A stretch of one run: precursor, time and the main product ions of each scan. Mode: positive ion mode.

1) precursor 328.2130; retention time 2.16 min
high, >50% | 229.1533,215.1370
mid, 15-50% | 183.1480
low, <15% | 312.3848,276.1647,255.1207,217.1166,216.1373,213.1267,213.0430,208.1055,180.1210,178.0652,169.1303,155.1171,146.0218,134.0614,116.0696,98.0523,86.0957,72.0810,70.0697

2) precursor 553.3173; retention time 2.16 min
high, >50% | 244.1284
mid, 15-50% | 211.1443,147.0741
low, <15% | 391.2159,343.2002,327.1640,310.2136,246.1268,245.1286,228.1120,227.1013,185.0947,183.1487,169.1311,115.0873,70.0674

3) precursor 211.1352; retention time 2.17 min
high, >50% | 197.0689
mid, 15-50% | 198.0714,196.0605,183.0913,179.0612,168.0657,152.0443
low, <15% | 208.0854,184.0863,183.1621,181.0768,176.9782,169.0690,166.0441,155.1568,154.0746,138.1287,118.0464,112.0241,98.0636,84.0440,80.0492

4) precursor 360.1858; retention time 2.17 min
high, >50% | 229.1519
low, <15% | 357.1443,328.9920,324.0622,274.0291,261.0806,247.1009,230.1515,217.1375,213.0895,206.1315,201.1127,183.1433,181.0826,169.1302,130.0616,124.0489,120.0773,117.0720,109.0621,108.0527,104.0514

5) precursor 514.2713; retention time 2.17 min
high, >50% | 415.2168,284.1260
mid, 15-50% | 416.2074,397.2058,369.2063,318.1664,261.1424,256.1308,245.1274,244.1240,243.1357,229.1519,201.1043,197.1251,169.1346,156.0951,155.0801,102.0560
low, <15% | 383.2011,345.6617,181.0976,70.0641

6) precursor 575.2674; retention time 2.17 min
high, >50% | 428.2074,245.1263,217.1273
mid, 15-50% | 447.2560,429.2201,332.1689,331.1623,244.1600,235.1158,229.1458,226.1117,218.1326,195.1089,192.1022,183.1017,120.0766,70.0650
low, <15% | 393.0209,259.1376,189.1541,181.0890,132.1054

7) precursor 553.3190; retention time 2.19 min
high, >50% | 244.1295
mid, 15-50% | 211.1438,147.0764
low, <15% | 440.2513,407.2657,343.1978,310.2096,292.1998,245.1303,227.1012,212.1445,197.1279,183.1483,169.1329,86.0965,70.0660

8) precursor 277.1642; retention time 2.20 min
high, >50% | 211.1451,183.1475,169.1325,70.0665
mid, 15-50% | 244.1331,227.1054,197.1204,184.1555,147.0762,130.0460,98.0606,86.0969,84.0440
low, <15% | 264.2019,194.1226,181.1359,170.1319,167.1630,115.0873,109.0821,100.0785,72.0782

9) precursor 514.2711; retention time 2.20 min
high, >50% | 415.2162,284.1252
mid, 15-50% | 416.2162,383.1918,318.1716,302.1337,285.1218,256.1256,243.1334,229.1544,197.1279,187.0689,169.1306,155.0826
low, <15% | 514.2741,397.2136,369.2060,254.1509,244.1311,159.0752,127.0835,70.0657

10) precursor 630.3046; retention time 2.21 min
high, >50% | 244.1284
mid, 15-50% | 147.0734
low, <15% | 484.2603,449.7641,415.2254,392.2072,391.1939,387.2053,369.1863,330.2071,312.1033,302.1282,245.1306,240.1348,227.1015,222.1252,197.1352,173.0487,148.0779,130.0462,129.0991,70.0672

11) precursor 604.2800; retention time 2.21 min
high, >50% | 489.2289,326.1669,261.1252,233.1278
mid, 15-50% | 461.2382,441.2369,423.2126,360.1995,327.1711,244.1301,234.1302,227.1028,197.1294,169.1275,136.0782
low, <15% | 490.2417,442.2356,262.1278,228.0989,209.0888,147.0795,70.0657

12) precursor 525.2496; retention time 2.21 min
high, >50% | 244.1281
mid, 15-50% | 227.0989,147.0727
low, <15% | 523.1950,493.1618,415.2125,392.2252,371.1195,359.2072,316.1591,314.1767,313.1514,296.1420,294.1560,263.0928,250.1121,245.1265,243.0893,240.1269,217.1188,209.1032,106.0741

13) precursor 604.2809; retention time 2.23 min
high, >50% | 489.2345,326.1692,261.1231,233.1266,227.1018,169.1323
mid, 15-50% | 490.2331,441.2281,360.1888,327.1724,262.1241,245.1134,229.1163,197.1272,136.0758
low, <15% | 461.2380,344.1777,342.1742,234.1301,198.1303,116.0705,70.0660

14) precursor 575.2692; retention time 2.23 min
high, >50% | 428.2111,331.1607,245.1288,226.1221,217.1315
mid, 15-50% | 429.2079,244.1264,234.1087,229.1553,218.1285,216.0902,120.0785
low, <15% | 470.2500,376.1830,359.1922,342.1766,332.1622,324.1577,323.1615,215.1412,212.1412,70.0675

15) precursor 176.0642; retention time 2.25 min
high, >50% | 159.0662
mid, 15-50% | 158.0601,130.0654,120.0433
low, <15% | 174.0982,163.0513,161.0853,160.0738,144.0488,135.0594,134.0612,118.0700,117.0511,103.0545,93.0557,92.0562,91.0560

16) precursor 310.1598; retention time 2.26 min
high, >50% | 244.1656
mid, 15-50% | 226.1541,217.1317,147.1127,120.0800,84.0786,70.0669
low, <15% | 301.1714,300.1689,245.1718,218.1365,210.1333,209.1202,203.1107,201.1016,181.1008,153.0734,148.1165,130.0865,125.0731,104.0528,98.0585

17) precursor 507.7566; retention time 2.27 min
high, >50% | 363.1747,346.1571,217.1196
mid, 15-50% | 473.2347,351.2061,345.1616,337.1932,328.1583,314.1662,301.1538,266.1230,246.1152,244.1637,237.1197,235.1137,233.0900,215.1414,208.1037,110.0723,84.0456
low, <15% | 318.1406,195.1087

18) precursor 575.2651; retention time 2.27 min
high, >50% | 428.2107,331.1569,217.1311
mid, 15-50% | 429.2105,245.1294,120.0815
low, <15% | 341.1740,323.1621,314.1415,251.1451,234.1068,229.1357,226.1261,218.1379,216.0961,211.1399,198.1281,178.1310,175.0921,130.0402,115.0837,70.0656

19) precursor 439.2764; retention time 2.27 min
high, >50% | 326.2048,211.1401,183.1463
mid, 15-50% | 327.2045,229.1494,213.1231,116.0672,86.0979
low, <15% | 380.1250,325.1530,324.2248,285.1342,244.1570,230.1601,228.1292,215.1320,203.1133,196.0596,195.1070,167.1184,165.1008,70.0639

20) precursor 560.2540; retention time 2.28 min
high, >50% | 245.1144
mid, 15-50% | 316.1642,246.1205,169.0965,70.0656
low, <15% | 399.6830,393.1820,392.1831,360.1952,336.1874,317.1696,298.1511,263.1430,247.1183,229.1490,227.0999,220.0684,217.1277,201.1225,141.1015,120.0772,71.0668

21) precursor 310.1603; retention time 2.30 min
high, >50% | 244.1635,217.1332,120.0790
mid, 15-50% | 300.1720,245.1667,226.1542,147.1114,129.1036,104.0516,70.0659
low, <15% | 263.1395,259.1277,255.1007,246.1702,227.1425,201.1201,158.0974,157.0764,148.1131,130.0861,122.0904,84.0811

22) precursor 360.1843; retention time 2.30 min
high, >50% | 229.1531
low, <15% | 230.1566,226.1334,220.1350,201.1079,185.0564,184.1496,183.1478,181.0959,162.0522,149.1037,126.0519,125.0704,104.0513,70.0645

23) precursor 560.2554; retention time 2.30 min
high, >50% | 245.1142
mid, 15-50% | 169.0971,141.1038
low, <15% | 489.2248,413.2180,392.1785,374.1715,360.1933,316.1674,298.1540,247.1232,246.1152,217.1329,201.0876,170.1017,148.0537,120.0815,70.0639

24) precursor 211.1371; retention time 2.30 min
high, >50% | 197.0711
mid, 15-50% | 183.0895,179.0603,168.0646,154.0703,138.1289,98.0587
low, <15% | 198.0749,196.0669,195.1180,194.1221,193.0933,183.1430,180.0614,169.0935,166.1233,155.1541,153.0630,139.0819,121.0713,86.0929,70.0642

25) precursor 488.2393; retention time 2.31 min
high, >50% | 341.1826,245.1248,244.1295,217.1317
mid, 15-50% | 342.1839,324.1524,246.1160,218.1326,211.1474,147.0776,120.0837,70.0683
low, <15% | 282.1182,233.1288,228.1185,212.1459,199.1293,183.1497,168.0787,148.0780,118.0660,98.0587

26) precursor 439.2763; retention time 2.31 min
high, >50% | 326.2089,229.1544,211.1409,183.1477
mid, 15-50% | 230.1564,213.1234,116.0674,70.0657
low, <15% | 411.1446,327.2175,324.2300,324.1430,306.1353,304.1262,281.1234,263.0304,244.1578,223.0384,184.1548,167.1550,86.0979,72.0753

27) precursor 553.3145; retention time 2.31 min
high, >50% | 244.1290
mid, 15-50% | 422.2433,326.2097,310.2231,309.1452,230.1126,229.1517,211.1442,183.1471
low, <15% | 440.2448,428.8574,415.2000,409.2065,325.1733,297.1853,245.1128,227.1026,213.1288,212.1131,184.1399,125.0734,120.0774

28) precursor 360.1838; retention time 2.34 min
high, >50% | 229.1534
mid, 15-50% | 230.1545
low, <15% | 342.1867,338.1660,328.0912,271.0724,268.0166,263.1345,257.0182,251.1051,241.0763,226.1621,213.1177,212.0396,201.1045,197.0638,185.0911,183.1420,181.0937,135.0893,104.0510,70.0632

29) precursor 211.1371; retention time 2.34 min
high, >50% | 197.0683
mid, 15-50% | 196.0629,183.1478,183.0930,179.0585,168.0694,138.1309,70.0657
low, <15% | 198.0716,180.0775,171.0507,170.0600,166.1182,155.1522,137.0298,126.0447,114.0916,108.0726,98.0587,97.0705,96.0868,72.0382

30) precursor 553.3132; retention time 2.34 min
high, >50% | 244.1299,230.1161,229.1544
mid, 15-50% | 440.2449,343.1937,326.2038,245.1188,239.1417,231.1161,212.1013,211.1464,183.1465
low, <15% | 423.2309,325.1855,310.2034,308.1599,292.1956,279.1390,208.0948,195.0784,147.0761,120.0564

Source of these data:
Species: Pseudomonas aeruginosa
Mass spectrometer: microTOF LC
Sample: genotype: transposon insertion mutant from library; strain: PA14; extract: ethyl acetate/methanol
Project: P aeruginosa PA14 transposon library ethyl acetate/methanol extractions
